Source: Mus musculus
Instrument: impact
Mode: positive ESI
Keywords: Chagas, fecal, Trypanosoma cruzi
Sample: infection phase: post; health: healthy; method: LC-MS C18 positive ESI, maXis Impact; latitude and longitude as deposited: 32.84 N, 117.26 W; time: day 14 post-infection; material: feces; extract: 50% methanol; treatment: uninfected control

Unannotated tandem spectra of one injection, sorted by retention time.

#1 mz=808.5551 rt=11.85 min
808.5551 100
795.5425 4
759.8544 6
759.5246 4
745.5125 6
745.1776 6
744.8424 4
533.3483 4
467.3154 4
438.2883 4

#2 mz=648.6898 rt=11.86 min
648.6887 100
646.9305 7
646.4322 8
645.6897 3
645.4315 3
645.1881 4
525.3463 5
504.3318 4
489.3152 3
175.0390 3

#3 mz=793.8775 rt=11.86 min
793.8798 100
745.8448 6
745.5149 10
745.1796 21
744.8456 13
511.3373 3
482.3164 4
467.3142 5
438.2891 3
395.2519 3

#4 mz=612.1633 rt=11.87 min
612.1641 100
610.0856 3
609.3359 4
475.3072 3
460.2946 3
158.9660 5

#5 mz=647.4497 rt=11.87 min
645.6884 80
645.4330 94
645.1886 94
644.9378 100
497.3245 40
446.7946 39
446.2844 53
438.2884 39
395.2549 45
117.0959 46

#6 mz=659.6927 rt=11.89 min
659.6931 100
569.3782 2
555.3694 2
518.3433 2
496.3310 3
467.3087 3
460.3036 2
438.2928 3
409.2690 4
226.9554 2

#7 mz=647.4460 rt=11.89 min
645.4279 69
645.1818 100
644.9288 50
549.3556 38
533.3499 55
505.3350 44
496.3264 52
491.3187 38
489.3271 45
475.3106 41

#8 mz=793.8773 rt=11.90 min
793.8794 100
745.8491 4
745.5118 8
745.1810 15
744.8474 10
511.3390 4
482.3158 3
467.3110 4
424.2730 4
380.2477 3

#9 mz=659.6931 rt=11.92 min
659.6933 100
547.3658 2
496.3311 3
467.3068 3
460.3004 3
454.2863 3
438.2869 3
431.2821 3
409.2667 4
380.2472 2

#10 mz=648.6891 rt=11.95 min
648.6887 100
646.9319 3
646.4270 3
554.3783 2
540.3599 2
525.3525 3
511.3373 2
496.3296 2
467.3090 2
409.2675 4

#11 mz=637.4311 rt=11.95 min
637.4337 100
634.1708 7
554.3769 4
525.3470 4
496.3317 6
467.3104 4
438.2891 4
226.9545 25
158.9682 8
90.9803 5

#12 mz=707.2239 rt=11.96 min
707.2263 100
705.4699 8
704.2206 7
703.9730 8
703.7134 5
670.9562 7
555.3651 5
525.3506 5
467.3082 5
117.0946 4

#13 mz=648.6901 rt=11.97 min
648.6902 100
646.9242 2
554.3746 3
525.3553 3
496.3320 3
489.3243 2
467.3183 3
461.2993 3
438.2929 2
409.2711 3

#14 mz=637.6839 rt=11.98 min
637.6834 100
554.3694 4
525.3505 4
496.3334 3
467.3112 4
453.2946 3
438.2878 4
226.9553 17
158.9681 5
90.9832 3

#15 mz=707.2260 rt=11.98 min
707.2266 100
705.4663 9
704.9722 5
704.4736 5
704.2174 4
679.4526 4
475.3150 4
403.2574 4
133.0913 4
99.0865 4

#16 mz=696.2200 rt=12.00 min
696.2180 100
693.4611 5
693.2158 6
692.9615 6
692.7164 9
659.9419 5
659.6913 7
555.3609 6
554.3754 5
226.9566 10

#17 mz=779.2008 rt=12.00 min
779.2033 100
518.3409 4
489.3233 4
467.3108 3
460.3035 5
447.2965 3
438.2903 5
431.2843 3
409.2663 3
117.0969 3

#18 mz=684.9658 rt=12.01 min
684.9641 100
682.4631 14
682.2098 23
681.9594 43
681.7094 49
681.4570 29
670.9579 18
670.7032 19
670.4501 7
117.0959 9

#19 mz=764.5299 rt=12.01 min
764.5272 100
745.8478 9
745.5182 22
745.1808 27
744.8472 26
737.5049 6
563.3777 5
496.3311 6
467.3141 10
438.2901 7

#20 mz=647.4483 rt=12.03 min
606.3964 59
548.3660 62
525.3570 70
496.3322 64
490.3185 77
467.3109 62
461.2937 64
447.2950 81
438.2906 100
389.2512 59

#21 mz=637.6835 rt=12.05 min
637.6818 100
583.3896 3
554.8737 3
496.3334 5
467.8157 4
467.3131 6
447.2916 3
439.2847 4
438.2907 6
226.9570 6

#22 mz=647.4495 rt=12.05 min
577.3762 50
554.3782 52
525.8515 51
525.3497 72
496.3301 100
490.3132 63
467.3108 77
447.2941 53
438.2966 69
409.2684 77

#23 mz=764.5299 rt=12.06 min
764.5283 100
745.5156 6
745.1816 10
744.8478 9
737.5041 5
496.3329 8
467.3096 8
447.2937 5
438.2907 10
409.2709 6

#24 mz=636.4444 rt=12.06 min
554.3734 41
525.3541 69
496.3317 81
467.3117 60
438.2907 74
431.2831 37
226.9539 100
175.1393 35
158.9695 45
117.0953 42

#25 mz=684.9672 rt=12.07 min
684.9653 100
682.2154 10
681.9580 13
681.7096 9
681.4602 9
670.9540 7
562.3688 6
475.3095 7
467.3140 6
446.2862 7

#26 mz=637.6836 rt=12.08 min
637.6829 100
555.3658 3
525.3494 3
496.3327 4
467.8152 4
467.3109 5
460.3032 3
438.2899 4
409.2696 5
226.9547 6

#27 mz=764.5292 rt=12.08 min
764.5302 100
745.1841 6
525.3542 6
505.3354 6
496.3335 7
467.8138 6
467.3113 9
447.2957 6
438.2910 9
409.2706 8

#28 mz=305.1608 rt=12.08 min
305.1606 100
303.1441 11
212.2387 4
91.0606 5
80.0570 5

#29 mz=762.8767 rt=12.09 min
737.4982 90
679.4600 82
525.3530 80
496.8330 77
496.3317 77
467.3105 100
438.2907 91
409.2721 84
389.2523 75
175.1374 78

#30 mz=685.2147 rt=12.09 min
685.2150 100
681.9584 7
681.7120 9
649.4388 5
620.4174 5
533.3492 5
511.3379 4
446.2863 5
175.1368 5
117.0972 5

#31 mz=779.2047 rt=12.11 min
779.2063 100
518.3437 4
496.3331 6
489.3250 4
467.3120 5
460.3032 4
438.2913 4
431.2823 4
175.1367 3
117.0955 5

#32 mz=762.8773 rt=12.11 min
737.5024 77
679.4623 71
525.3539 82
496.3341 97
467.3135 96
447.2961 79
438.2916 100
409.2698 74
175.1371 68
117.0968 73

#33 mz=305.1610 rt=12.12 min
305.1601 100
303.1430 10
212.2414 9

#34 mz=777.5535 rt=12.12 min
737.5031 90
496.3328 90
489.3247 100
467.3111 93
460.3032 96
447.2936 100
438.2899 100
431.2821 80
175.1368 77
117.0964 97

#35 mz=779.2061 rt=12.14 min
779.2062 100
737.5032 3
518.3445 5
496.3320 3
489.3233 4
467.3108 5
460.3033 6
438.2925 4
431.2839 5
409.2713 5

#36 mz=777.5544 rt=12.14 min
737.5066 57
554.3748 57
547.3672 60
489.3247 65
467.3126 71
460.3077 100
447.2952 55
438.2930 54
433.2810 61
431.2810 72

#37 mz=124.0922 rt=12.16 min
124.0918 100
122.0984 11
121.0938 5
107.0625 5
106.0700 7
83.0668 51

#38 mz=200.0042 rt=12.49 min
194.9985 35
177.9843 5
176.9882 100
174.9902 22
168.9718 10
168.9347 6
158.9770 63
156.9731 6
140.9662 23
138.9693 11
